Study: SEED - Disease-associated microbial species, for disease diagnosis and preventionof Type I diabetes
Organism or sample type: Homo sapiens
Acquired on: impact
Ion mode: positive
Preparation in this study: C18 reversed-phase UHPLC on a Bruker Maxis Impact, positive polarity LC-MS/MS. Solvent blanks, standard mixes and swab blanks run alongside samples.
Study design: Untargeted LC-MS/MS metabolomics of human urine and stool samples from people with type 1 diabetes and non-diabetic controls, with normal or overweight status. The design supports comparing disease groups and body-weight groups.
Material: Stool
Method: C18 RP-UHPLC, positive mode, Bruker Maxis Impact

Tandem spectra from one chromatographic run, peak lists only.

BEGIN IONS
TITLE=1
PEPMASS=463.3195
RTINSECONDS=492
149.135 2
163.114 2
165.090 18
177.088 2
191.107 2
193.095 2
199.028 3
205.124 2
231.135 2
251.120 2
427.356 4
428.362 2
460.304 3
460.352 2
461.323 34
461.384 3
463.319 100
END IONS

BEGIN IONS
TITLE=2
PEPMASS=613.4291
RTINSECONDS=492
153.091 1
305.156 1
317.172 1
319.227 1
337.105 1
351.154 1
412.364 1
485.340 1
561.245 1
583.395 2
583.891 1
591.371 1
609.920 2
610.310 1
610.419 3
610.688 1
610.865 1
610.915 1
611.409 9
611.904 1
613.430 100
END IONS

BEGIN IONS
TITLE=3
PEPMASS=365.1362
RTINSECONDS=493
243.099 8
300.887 4
363.378 4
365.135 100
END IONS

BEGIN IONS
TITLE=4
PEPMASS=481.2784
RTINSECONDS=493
121.100 4
367.137 6
423.202 20
424.198 5
425.211 6
443.321 4
463.319 5
478.326 4
479.265 51
479.340 22
481.278 100
END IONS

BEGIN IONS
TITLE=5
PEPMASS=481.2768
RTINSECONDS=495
367.139 18
423.204 24
424.208 10
425.206 15
443.311 9
463.325 22
464.325 10
478.344 11
479.263 98
479.336 55
481.279 100
END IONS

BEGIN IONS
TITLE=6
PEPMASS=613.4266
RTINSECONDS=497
117.090 1
259.036 1
269.136 2
315.096 3
317.174 2
331.090 1
389.166 1
431.105 1
487.175 1
539.242 5
540.248 1
543.232 1
561.243 2
609.850 1
609.916 2
610.380 2
610.419 3
611.352 2
611.415 6
611.894 1
613.425 100
END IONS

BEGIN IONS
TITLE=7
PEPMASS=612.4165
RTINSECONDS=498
179.067 1
269.135 1
283.265 1
315.095 1
317.173 1
331.093 1
539.246 2
561.249 1
609.337 2
609.411 4
609.850 1
609.914 2
610.417 2
612.416 100
END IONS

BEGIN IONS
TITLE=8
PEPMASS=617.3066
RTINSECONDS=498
177.028 3
179.068 14
259.033 12
269.137 18
270.142 4
275.028 8
289.948 4
315.098 31
316.099 5
317.171 11
331.094 10
331.951 6
333.105 6
351.957 4
389.173 14
393.973 8
413.978 7
415.966 5
455.986 6
475.994 8
477.992 19
487.173 7
515.233 4
539.245 9
540.008 46
540.246 3
543.232 6
558.017 14
561.246 13
562.251 5
613.423 23
613.920 51
614.432 92
614.912 4
615.444 63
617.308 100
END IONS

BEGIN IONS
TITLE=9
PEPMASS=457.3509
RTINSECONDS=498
149.131 3
159.118 3
171.112 2
437.341 5
454.324 4
455.337 15
457.351 100
END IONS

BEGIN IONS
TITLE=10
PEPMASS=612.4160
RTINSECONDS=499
117.091 1
209.058 1
259.035 1
269.137 1
283.262 1
315.099 1
609.338 1
609.408 3
609.908 2
610.347 1
610.414 1
612.415 100
END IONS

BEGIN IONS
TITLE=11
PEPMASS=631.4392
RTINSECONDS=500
135.078 1
226.954 1
261.083 1
279.230 1
305.155 2
319.223 1
321.245 1
321.329 1
333.169 1
335.221 3
337.104 1
589.360 1
615.464 1
627.434 1
627.922 1
628.437 5
628.539 1
628.615 5
629.410 9
629.458 25
629.613 3
629.891 1
631.440 100
END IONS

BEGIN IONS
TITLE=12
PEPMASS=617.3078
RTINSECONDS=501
167.065 4
177.028 6
179.068 11
195.064 3
259.033 13
269.136 23
270.141 3
275.028 6
315.097 26
316.101 3
317.172 5
331.090 10
331.951 3
333.107 6
389.169 15
390.175 3
393.970 6
415.973 4
455.985 4
475.994 7
477.990 9
487.167 6
515.241 4
540.006 27
543.230 6
544.227 3
558.016 8
561.245 11
562.247 4
612.918 5
613.424 20
613.920 53
614.429 52
614.921 4
615.444 32
617.308 100
END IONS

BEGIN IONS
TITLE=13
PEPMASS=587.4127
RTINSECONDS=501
143.033 1
227.093 1
261.134 2
317.172 1
379.208 1
397.221 2
411.363 1
445.316 1
533.250 1
535.301 1
558.019 1
583.886 1
584.311 1
584.425 4
585.432 23
585.886 1
587.413 100
END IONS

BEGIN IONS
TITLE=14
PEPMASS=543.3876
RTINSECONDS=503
137.133 1
217.106 1
337.106 2
427.306 1
487.375 1
499.335 1
505.290 1
535.301 1
540.399 1
541.279 1
541.407 18
541.843 1
543.387 100
END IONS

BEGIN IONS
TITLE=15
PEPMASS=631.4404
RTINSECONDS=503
284.268 1
288.923 1
305.156 5
319.227 3
321.327 3
333.172 1
335.220 4
485.343 3
486.353 1
505.296 2
545.371 2
589.338 1
615.457 2
627.443 1
627.921 3
628.437 17
628.616 11
628.914 7
629.315 2
629.458 42
629.620 9
629.912 3
631.440 100
END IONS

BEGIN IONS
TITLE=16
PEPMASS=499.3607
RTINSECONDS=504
81.071 1
173.080 1
226.945 1
461.306 1
483.346 1
496.342 2
497.333 4
497.380 11
499.360 100
END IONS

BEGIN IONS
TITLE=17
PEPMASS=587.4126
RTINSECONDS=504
105.072 1
117.090 1
157.121 1
261.129 3
317.172 1
411.366 1
441.319 1
541.290 3
558.018 1
583.887 1
584.295 1
584.386 15
584.884 4
585.304 1
585.430 27
585.879 2
587.414 100
END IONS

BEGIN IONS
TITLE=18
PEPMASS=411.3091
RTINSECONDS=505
175.149 3
217.192 3
229.196 3
409.318 5
411.309 100
END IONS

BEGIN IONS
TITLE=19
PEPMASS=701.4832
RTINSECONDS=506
306.281 3
307.281 1
310.280 1
311.283 1
337.107 1
365.136 1
697.888 1
697.955 1
698.458 2
699.465 4
699.764 1
699.959 1
701.482 100
END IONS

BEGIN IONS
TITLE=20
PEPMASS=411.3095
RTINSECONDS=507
107.084 3
149.132 3
409.275 4
409.316 5
411.309 100
END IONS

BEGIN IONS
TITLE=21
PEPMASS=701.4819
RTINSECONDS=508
306.280 2
310.284 1
337.103 1
365.137 1
697.887 1
697.963 1
698.407 1
698.463 2
699.382 1
699.467 2
699.951 1
701.482 100
END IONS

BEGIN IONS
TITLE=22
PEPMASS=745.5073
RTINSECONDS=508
226.952 2
310.283 1
337.100 3
431.288 2
433.328 1
741.463 1
741.522 2
741.919 2
741.989 4
742.443 2
742.506 5
742.943 1
743.400 3
743.495 12
743.962 3
745.509 100
END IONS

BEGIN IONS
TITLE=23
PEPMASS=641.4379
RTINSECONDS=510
117.090 1
157.102 1
305.157 4
306.161 1
325.198 3
326.198 1
337.104 2
357.283 1
505.341 1
605.908 1
611.396 1
620.410 1
637.896 1
638.425 3
638.538 1
638.912 2
639.434 6
639.889 1
641.436 100
END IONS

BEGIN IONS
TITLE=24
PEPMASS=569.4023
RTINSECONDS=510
158.963 2
226.950 1
399.303 1
443.338 1
465.239 1
566.369 2
566.418 1
566.871 1
567.377 4
567.859 1
569.402 100
END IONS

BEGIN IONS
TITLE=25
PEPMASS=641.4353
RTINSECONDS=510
117.091 1
175.133 1
305.157 3
325.198 2
337.106 1
638.422 2
638.910 1
639.439 3
641.436 100
END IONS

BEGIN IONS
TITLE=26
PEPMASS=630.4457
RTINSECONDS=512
87.044 9
117.091 32
157.102 8
175.134 16
186.123 6
233.174 10
255.155 9
308.296 8
313.198 20
319.222 11
321.326 13
331.204 11
335.221 7
389.249 27
447.286 18
485.350 10
486.342 7
487.322 7
505.335 19
506.336 10
563.380 16
621.418 16
622.425 12
626.911 17
627.326 8
627.440 100
627.919 21
628.439 43
628.546 8
628.614 53
628.917 9
END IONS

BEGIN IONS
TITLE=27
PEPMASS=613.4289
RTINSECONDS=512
275.106 1
309.279 1
317.171 4
337.102 1
427.357 2
443.333 1
525.355 1
545.348 1
561.867 2
597.391 1
609.904 3
610.353 2
610.423 2
610.504 2
610.868 1
611.408 22
611.908 12
613.429 100
END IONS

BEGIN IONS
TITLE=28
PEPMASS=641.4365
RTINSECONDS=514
175.133 1
305.156 1
325.200 1
638.425 1
639.432 1
641.437 100
END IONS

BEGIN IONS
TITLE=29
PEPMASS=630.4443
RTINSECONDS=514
99.081 9
115.076 9
117.091 52
157.103 11
175.132 40
186.125 11
233.176 18
255.158 17
313.198 27
321.327 17
331.204 21
371.245 20
389.249 40
390.254 10
447.293 49
487.317 9
505.336 42
545.360 10
561.370 9
563.376 26
621.417 26
622.411 11
626.914 20
627.437 100
627.918 15
628.442 37
628.616 69
END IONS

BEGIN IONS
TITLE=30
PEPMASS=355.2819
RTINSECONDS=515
105.069 3
353.271 3
355.281 100
END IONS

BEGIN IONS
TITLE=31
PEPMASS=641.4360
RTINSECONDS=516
305.157 1
325.196 1
447.294 1
505.336 1
638.426 1
639.441 1
641.436 100
END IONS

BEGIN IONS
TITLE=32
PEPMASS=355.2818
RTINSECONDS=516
353.263 4
355.281 100
END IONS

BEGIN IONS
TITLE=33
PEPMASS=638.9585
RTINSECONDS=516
117.091 35
157.120 19
175.131 31
233.175 21
303.140 28
305.156 51
313.198 33
325.198 52
331.207 31
337.106 54
389.248 33
447.289 24
505.333 24
563.374 26
621.419 17
635.431 41
635.479 55
636.421 40
636.487 38
636.914 18
637.427 100
END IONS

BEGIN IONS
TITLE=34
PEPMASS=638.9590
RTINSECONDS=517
117.091 54
175.130 21
233.173 23
303.142 34
305.155 63
313.199 17
325.197 55
331.210 17
337.102 34
339.246 21
389.247 35
447.289 37
505.329 23
563.376 37
621.415 25
635.442 60
635.484 67
636.344 18
636.400 35
636.449 37
636.485 40
636.938 18
637.434 100
END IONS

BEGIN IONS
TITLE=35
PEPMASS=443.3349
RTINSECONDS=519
123.116 3
163.151 3
179.066 3
259.034 3
333.106 4
343.167 3
389.171 8
441.331 14
441.384 5
443.334 100
END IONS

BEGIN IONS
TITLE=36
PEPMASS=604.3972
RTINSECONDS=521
101.060 2
165.091 2
221.151 2
261.115 2
309.276 1
365.135 10
366.141 2
367.156 1
428.227 2
449.322 1
568.877 1
600.456 1
601.424 10
601.456 11
601.848 2
601.902 1
602.303 2
602.339 2
602.434 7
602.597 2
602.701 2
604.399 100
END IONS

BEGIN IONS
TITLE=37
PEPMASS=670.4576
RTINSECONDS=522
157.102 1
158.966 1
175.133 1
233.073 1
325.200 1
337.101 1
349.177 1
365.136 1
447.284 1
641.435 1
667.387 3
667.459 4
667.510 9
667.907 1
668.444 4
668.511 4
668.582 1
668.890 1
668.932 1
670.458 100
END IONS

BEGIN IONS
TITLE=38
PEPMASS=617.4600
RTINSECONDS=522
87.045 2
281.248 1
289.945 2
290.928 2
292.917 1
311.947 1
317.171 5
318.174 2
319.189 1
331.955 3
337.106 2
337.235 3
338.236 1
353.956 2
393.970 6
395.960 1
411.984 1
413.976 5
415.974 5
455.987 7
457.987 2
475.993 6
477.989 15
496.001 2
540.006 37
558.014 13
574.887 1
614.337 1
614.438 5
614.463 6
614.578 3
615.294 2
615.457 31
615.589 1
615.894 3
617.461 100
END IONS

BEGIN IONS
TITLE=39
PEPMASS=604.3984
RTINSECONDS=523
101.059 2
165.091 1
221.148 1
261.113 3
365.135 10
428.230 3
449.330 1
601.444 16
601.903 6
602.350 3
602.439 7
602.570 2
602.596 2
604.400 100
END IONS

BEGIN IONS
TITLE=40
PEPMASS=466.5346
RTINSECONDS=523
242.288 3
447.322 4
463.316 4
464.337 3
464.424 4
466.535 100
END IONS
